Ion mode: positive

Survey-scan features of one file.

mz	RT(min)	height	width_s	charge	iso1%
146.165	0.69	2.3e2	5	1	10
112.008	0.71	2.7e2	4	-	-
114.989	0.71	1.4e2	4	-	-
151.036	0.71	1.4e2	4	-	-
110.002	0.72	7.5e2	3	-	-
223.988	0.72	4.4e2	3	-	-
200.972	0.72	3.1e2	4	-	-
111.012	0.72	2.7e2	4	-	-
198.940	0.72	2.6e2	4	1	19
182.964	0.72	2.5e2	4	-	-
128.021	0.72	2.0e2	5	-	-
225.987	0.72	1.6e2	3	-	-
224.991	0.72	1.5e2	4	-	-
640.866	0.72	1.3e2	3	1	66
114.101	0.74	4.1e2	4	-	-
131.128	0.74	4.0e2	6	-	-
116.072	0.75	1.7e2	2	-	-
209.010	0.77	1.7e2	2	-	-
542.718	0.78	1.4e3	3	-	-
458.760	0.78	9.8e2	3	-	-
544.717	0.78	7.6e2	3	-	-
460.760	0.78	4.9e2	3	-	-
884.511	0.78	4.4e2	2	-	-
1054.424	0.78	3.0e2	2	1	34
878.547	0.78	2.5e2	2	-	-
626.677	0.78	2.5e2	2	-	-
1136.387	0.78	2.3e2	2	-	-
374.804	0.78	2.1e2	2	-	-
290.844	0.79	3.2e3	3	-	-
206.881	0.79	1.7e3	2	-	-
122.923	0.79	1.1e3	3	-	-
292.845	0.79	1.1e3	3	-	-
716.594	0.79	8.0e2	2	-	-
632.636	0.79	7.5e2	2	-	-
208.886	0.79	6.1e2	3	-	-
718.594	0.79	6.0e2	2	-	-
634.637	0.79	5.4e2	2	-	-
800.552	0.79	5.3e2	2	-	-
802.550	0.79	4.9e2	2	-	-
464.721	0.79	4.8e2	3	-	-
806.516	0.79	3.7e2	2	-	-
550.677	0.79	2.8e2	4	-	-
124.924	0.79	2.4e2	3	-	-
976.433	0.79	1.7e2	2	-	-
294.844	0.79	1.4e2	3	-	-
291.851	0.79	1.4e2	3	-	-
722.561	0.79	4.3e2	2	-	-
638.602	0.79	4.0e2	3	-	-
754.555	0.79	2.6e2	2	-	-
334.989	0.80	3.7e2	3	-	-
418.946	0.80	3.0e2	3	-	-
251.027	0.81	2.0e3	2	-	-
222.989	0.81	6.6e2	3	-	-
208.973	0.81	6.1e2	2	-	-
112.897	0.81	4.7e2	2	-	-
253.030	0.81	4.0e2	2	-	-
213.074	0.82	1.4e3	2	-	-
224.988	0.82	2.4e2	2	-	-
196.049	0.82	2.2e2	2	-	-
176.124	0.83	4.4e2	2	-	-
185.034	0.84	7.2e2	2	-	-
147.076	0.84	4.8e2	3	-	-
240.869	0.84	1.6e2	2	-	-
130.046	0.85	6.3e2	4	-	-
174.897	0.85	2.2e2	5	-	-
258.109	0.85	2.0e2	4	-	-
310.826	0.85	1.4e2	5	-	-
148.060	0.86	4.6e2	3	-	-
214.060	0.86	2.2e2	3	-	-
176.107	0.86	1.9e2	2	-	-
219.026	0.87	2.7e2	4	-	-
159.077	0.87	2.4e2	3	1	10
455.107	0.89	3.6e2	3	-	-
353.081	0.90	2.4e2	2	-	-
516.998	0.91	3.2e2	6	-	-
323.069	0.91	2.8e2	2	-	-
458.176	0.92	9.7e2	2	1	21
116.385	0.92	4.3e2	2	-	-
117.073	0.92	3.2e2	3	-	-
382.074	0.93	7.2e2	4	-	-
244.092	0.93	6.6e2	3	1	16
723.176	0.93	5.8e2	2	-	-
383.074	0.93	5.2e2	4	-	-
325.109	0.93	4.1e2	4	-	-
783.196	0.93	3.4e2	2	-	-
490.170	0.93	3.0e2	2	-	-
1065.277	0.93	2.8e2	2	1	54
620.223	0.93	2.8e2	2	-	-
261.035	0.93	2.6e2	3	-	-
448.159	0.93	2.0e2	3	1	25
482.099	0.93	1.9e2	3	-	-
343.118	0.93	1.8e2	2	-	-
145.052	0.93	1.6e2	5	-	-
885.222	0.93	1.4e2	2	-	-
163.061	0.93	1.4e2	3	-	-
176.111	0.93	1.3e2	4	-	-
543.117	0.94	9.5e2	3	-	-
664.099	0.94	4.6e2	3	1	31
127.041	0.94	2.3e2	3	-	-
279.045	0.94	2.0e2	3	-	-
145.050	0.94	1.5e2	4	-	-
263.014	0.95	5.1e2	8	-	-
435.945	1.01	1.5e2	14	-	-
318.038	1.15	3.1e2	24	1	16
309.091	1.17	2.4e2	7	-	-
118.087	1.29	1.5e2	5	1	12
118.085	1.29	2.2e2	4	1	8
130.087	1.30	1.4e2	2	-	-
139.051	1.34	1.5e2	5	1	12
150.058	1.43	1.7e2	6	-	-
150.059	1.44	1.7e2	7	-	-
309.093	1.45	6.6e2	8	-	-
308.073	1.46	2.1e3	7	-	-
974.179	1.46	4.2e2	6	1	41
179.049	1.46	3.7e2	8	1	12
705.062	1.46	1.6e2	10	-	-
233.059	1.46	1.5e2	8	-	-
310.087	1.47	3.5e2	8	-	-
482.094	1.50	1.7e2	5	1	27
482.100	1.51	1.6e2	8	1	28
318.038	1.60	3.2e2	11	1	18
360.036	1.61	2.0e2	7	1	16
693.024	1.61	1.3e2	9	-	-
639.103	1.62	2.6e2	7	-	-
332.994	1.62	2.2e2	12	-	-
118.031	1.62	8.4e2	9	1	11
280.084	1.62	5.0e2	8	-	-
334.001	1.65	2.0e2	15	-	-
130.050	1.67	2.6e2	9	1	7
141.960	1.74	1.4e2	68	-	-
332.128	1.83	9.0e2	3	1	18
173.140	1.83	2.4e2	4	1	11
307.075	1.87	4.5e2	4	2	32
613.147	1.87	2.8e2	3	1	30
484.108	1.87	1.3e2	5	-	-
165.055	1.88	2.3e2	4	-	-
308.082	1.88	1.5e2	5	-	-
414.152	1.95	2.1e2	3	-	-
132.100	1.97	4.0e2	4	1	12
121.064	2.00	2.1e2	3	1	12
147.046	2.03	4.6e2	4	-	-
164.076	2.03	1.4e2	3	-	-
132.100	2.05	4.7e2	3	1	11
180.087	2.17	2.2e2	3	1	14
124.039	2.18	2.6e2	3	-	-
538.114	2.29	6.4e2	3	1	27
146.061	2.35	2.2e2	3	-	-
209.044	2.38	1.6e2	4	-	-
226.070	2.40	4.1e2	4	1	25
210.076	2.41	2.7e2	3	-	-
127.039	2.52	1.5e2	3	-	-
241.053	2.55	2.0e2	3	-	-
454.157	2.55	1.9e2	3	-	-
485.202	2.55	1.3e2	2	-	-
166.081	2.56	7.9e2	2	-	-
167.092	2.56	1.5e2	3	-	-
384.107	2.63	3.4e2	2	1	24
220.118	2.70	1.9e2	2	-	-
125.023	2.73	2.4e2	3	1	10
439.210	2.81	2.5e2	3	1	24
192.140	2.89	3.9e2	3	1	12
113.965	2.89	1.3e2	95	-	-
191.035	3.21	1.6e2	3	-	-
188.069	3.22	5.4e2	3	-	-
205.097	3.22	2.9e2	3	1	15
163.076	3.26	1.5e2	2	1	10
131.050	3.26	1.4e2	3	1	16
277.163	3.32	1.8e2	2	-	-
252.107	3.33	7.7e2	4	-	-
502.976	3.33	2.5e2	4	-	-
208.064	3.33	2.3e2	4	-	-
414.152	3.34	1.3e3	4	1	23
207.055	3.34	1.2e3	3	-	-
369.104	3.34	9.1e2	3	1	23
862.195	3.34	4.9e2	2	-	-
130.065	3.34	4.4e2	4	1	14
817.149	3.34	3.3e2	3	1	36
498.157	3.34	2.4e2	3	1	34
422.016	3.34	1.7e2	4	-	-
864.201	3.34	1.3e2	2	-	-
202.126	3.35	3.9e2	3	1	17
254.107	3.35	1.3e2	3	-	-
548.025	3.35	1.3e2	3	1	32
225.075	3.42	2.2e2	3	-	-
249.085	3.48	3.4e2	3	-	-
307.175	3.51	1.5e2	3	-	-
279.132	3.55	2.3e2	3	-	-
277.160	3.60	9.7e2	3	-	-
278.169	3.60	2.2e2	3	-	-
369.112	3.68	1.6e2	4	1	24
741.204	3.73	2.4e3	3	1	36
595.153	3.73	6.0e2	3	1	34
433.105	3.73	3.9e2	4	1	25
440.141	3.73	1.5e2	3	-	-
364.119	3.74	1.7e2	2	-	-
398.180	3.81	1.3e2	4	-	-
665.097	3.81	3.6e2	3	1	30
440.033	3.81	2.9e2	4	-	-
795.211	3.81	2.9e2	3	1	37
411.081	3.81	1.9e2	5	1	26
307.174	3.81	1.7e2	3	-	-
225.071	3.82	1.5e3	4	-	-
208.072	3.82	4.2e2	3	-	-
664.093	3.82	4.2e2	3	-	-
790.255	3.82	4.0e2	3	1	40
635.141	3.82	3.7e2	3	-	-
607.128	3.82	3.7e2	3	2	54
404.149	3.82	3.7e2	3	1	21
386.114	3.82	2.9e2	4	-	-
387.121	3.82	2.9e2	3	-	-
441.040	3.82	2.7e2	4	-	-
226.082	3.82	2.5e2	2	-	-
826.141	3.82	2.2e2	3	-	-
224.069	3.82	2.0e2	4	-	-
800.179	3.82	1.8e2	2	2	81
425.078	3.82	1.8e2	3	-	-
207.417	3.82	1.7e2	3	-	-
175.040	3.82	1.4e2	4	1	16
919.092	3.85	2.6e2	2	1	42
399.113	3.86	1.1e3	4	1	25
237.067	3.86	8.5e2	3	1	16
877.162	3.86	2.2e2	3	1	43
160.075	3.86	5.2e2	3	-	-
193.126	3.91	1.8e2	3	-	-
440.034	3.96	2.7e2	3	-	-
741.202	3.96	1.9e2	3	-	-
411.082	3.96	1.7e2	3	-	-
418.162	3.96	1.4e2	3	1	34
207.061	3.97	8.3e2	3	-	-
404.147	3.97	7.0e2	3	1	22
225.074	3.97	6.0e2	4	1	14
611.147	3.97	4.1e2	3	-	-
441.039	3.97	2.2e2	3	-	-
425.078	3.97	1.9e2	3	-	-
409.101	3.97	1.7e2	5	1	19
208.070	3.97	1.7e2	3	-	-
795.208	3.97	1.5e2	2	-	-
224.069	3.97	1.5e2	3	-	-
530.205	3.98	1.5e2	3	1	24
538.183	4.00	1.5e2	4	1	32
207.137	4.01	3.4e2	3	-	-
492.138	4.07	1.6e2	3	-	-
1343.308	4.15	2.9e2	3	1	69
193.049	4.18	1.8e2	3	-	-
595.151	4.25	3.7e3	3	1	34
433.105	4.25	5.5e2	3	1	25
648.062	4.25	1.5e2	3	1	50
162.056	4.25	2.6e2	3	1	15
340.157	4.27	1.9e2	3	-	-
231.050	4.27	1.3e2	3	-	-
625.161	4.32	1.4e2	3	1	31
236.181	4.33	5.7e2	5	-	-
399.115	4.45	4.8e2	3	1	20
237.068	4.45	4.7e2	3	1	19
160.076	4.45	4.2e2	4	-	-
130.066	4.45	1.7e2	3	1	10
799.320	4.45	1.6e2	2	1	41
440.104	4.54	1.4e2	3	-	-
207.138	4.55	2.4e2	4	-	-
225.148	4.55	1.6e2	4	-	-
579.155	4.59	3.1e3	4	1	35
433.103	4.59	1.6e3	4	1	24
528.048	4.60	1.4e2	5	1	35
436.172	4.78	9.3e2	4	1	22
473.062	4.78	2.2e2	4	1	31
441.128	4.79	6.4e2	4	1	23
472.057	4.79	3.9e2	3	-	-
155.071	4.79	3.4e2	4	1	10
457.103	4.79	3.1e2	4	1	24
257.103	4.79	2.9e2	3	-	-
450.190	4.79	2.7e2	4	1	25
443.108	4.79	1.6e2	4	-	-
464.204	4.79	1.6e2	5	-	-
123.045	4.79	1.5e2	4	-	-
1075.134	4.87	1.1e3	4	1	49
735.067	4.87	7.1e2	4	-	-
1415.202	4.87	6.3e2	4	1	63
1045.173	4.87	5.5e2	4	1	54
341.082	4.87	4.9e2	4	1	22
207.413	4.87	4.3e2	2	-	-
1074.125	4.87	3.5e2	4	-	-
225.077	4.87	3.4e2	4	1	16
175.039	4.87	3.0e2	4	1	16
703.130	4.87	2.7e2	4	-	-
325.054	4.87	2.6e2	10	1	25
737.069	4.87	2.0e2	5	1	34
512.197	4.87	2.0e2	4	1	29
379.039	4.87	1.5e2	3	-	-
719.095	4.87	1.3e2	5	1	45
1414.200	4.87	1.3e2	3	-	-
700.143	4.87	1.3e2	3	-	-
207.050	4.88	1.7e3	3	-	-
647.108	4.88	1.7e3	5	1	34
208.072	4.88	6.2e2	5	1	20
698.175	4.88	5.2e2	3	1	36
323.073	4.88	4.1e2	3	-	-
358.109	4.88	4.0e2	4	1	16
517.124	4.88	2.0e2	5	1	27
1385.243	4.88	1.9e2	4	1	57
679.133	4.88	1.8e2	4	-	-
681.145	4.88	1.7e2	4	1	50
633.098	4.88	1.5e2	4	1	32
680.139	4.88	1.4e2	4	-	-
987.174	4.88	1.4e2	3	1	57
340.073	4.89	7.8e2	6	-	-
392.039	4.90	1.5e2	5	-	-
469.174	4.91	1.4e2	4	-	-
365.041	4.95	1.5e2	9	-	-
207.055	4.96	1.4e3	5	-	-
735.065	4.96	6.6e2	4	1	40
358.108	4.96	6.5e2	4	1	20
705.108	4.96	4.0e2	4	-	-
734.059	4.96	3.5e2	4	-	-
395.002	4.96	2.8e2	4	1	21
436.022	4.96	2.1e2	5	1	23
363.065	4.96	1.6e2	4	1	24
703.119	4.96	1.4e2	4	-	-
435.017	4.97	3.4e2	5	-	-
379.042	4.97	1.9e2	2	-	-
465.086	5.40	4.1e2	5	1	25
575.161	5.41	1.0e3	6	1	32
369.112	5.72	5.6e2	6	1	20
575.164	5.72	1.4e2	7	-	-
138.129	5.88	2.1e2	7	1	11
236.111	5.89	9.5e2	6	1	16
875.256	5.89	1.7e2	6	1	47
218.105	5.89	1.4e2	7	-	-
398.160	5.89	6.6e2	7	1	22
451.071	5.89	3.6e2	7	1	33
532.032	5.90	2.7e2	7	-	-
422.123	5.90	1.5e2	4	-	-
202.127	5.94	1.5e2	8	-	-
535.170	6.17	1.3e2	9	1	30
543.197	6.33	1.5e2	9	1	32
158.963	7.88	2.7e2	371	-	-
387.170	8.93	1.8e3	11	1	35
404.201	8.93	5.0e2	4	1	26
418.216	8.93	3.5e2	33	1	29
790.361	8.93	3.3e2	4	1	48
105.071	8.93	2.4e2	11	1	12
474.242	8.93	1.7e2	10	1	32
121.066	8.93	1.6e2	9	1	14
432.232	8.93	1.4e2	21	1	31
466.214	8.93	1.3e2	6	-	-
267.120	8.94	1.6e2	4	1	24
390.317	10.16	1.4e2	19	1	30
484.376	12.33	1.3e2	40	1	33
658.496	14.07	1.3e2	46	-	-
614.472	14.08	1.4e2	73	1	38
570.449	14.20	1.4e2	51	-	-
526.422	14.21	1.3e2	60	-	-
282.277	14.94	4.7e2	15	1	26
621.257	15.03	4.1e2	11	1	41
620.249	15.03	1.8e2	11	-	-
182.964	15.03	1.4e2	19	-	-
454.397	15.05	1.4e2	4	-	-
484.379	15.10	1.5e2	32	-	-
622.263	15.13	1.9e2	11	-	-
506.458	15.13	1.3e2	4	-	-
468.436	15.14	1.3e2	6	-	-
508.476	15.16	1.4e2	20	-	-
184.987	15.17	2.8e2	84	-	-
243.886	15.17	1.4e2	46	-	-
112.017	15.20	5.6e2	59	-	-
482.459	15.24	1.4e2	4	-	-
480.445	15.27	1.4e2	65	-	-
111.017	15.28	9.4e2	117	-	-
182.964	15.28	1.4e2	21	-	-
480.449	15.28	1.3e2	8	-	-
100.509	15.29	2.9e2	50	-	-
140.998	15.29	1.4e2	62	-	-
141.985	15.31	1.6e2	23	-	-
111.523	15.32	1.9e2	52	-	-
484.374	15.33	1.5e2	13	-	-
139.990	15.34	3.2e2	58	-	-
496.465	15.34	1.9e2	5	1	39
186.983	15.34	1.5e2	45	-	-
482.461	15.38	1.4e2	5	-	-
494.461	15.40	1.6e2	19	1	49
614.488	15.42	1.4e2	8	-	-
143.963	15.44	1.7e2	64	-	-
440.356	15.47	1.4e2	26	-	-
510.490	15.48	1.8e2	22	-	-
570.453	15.50	1.5e2	33	-	-
494.459	15.53	1.4e2	4	-	-
440.363	15.54	1.6e2	4	-	-
506.460	15.54	1.5e2	82	-	-
454.390	15.54	1.5e2	4	-	-
508.474	15.55	1.8e2	3	-	-
508.476	15.57	1.9e2	54	-	-
494.459	15.59	1.5e2	33	-	-
614.485	15.61	1.6e2	5	-	-
510.489	15.63	2.0e2	31	-	-
576.541	15.63	1.6e2	6	-	-
338.340	15.65	1.5e2	16	1	28
548.503	15.68	2.0e2	107	-	-
560.505	15.68	1.5e2	45	-	-
522.492	15.69	2.2e2	39	1	50
524.506	15.69	2.1e2	39	1	44
614.496	15.73	1.8e2	5	-	-
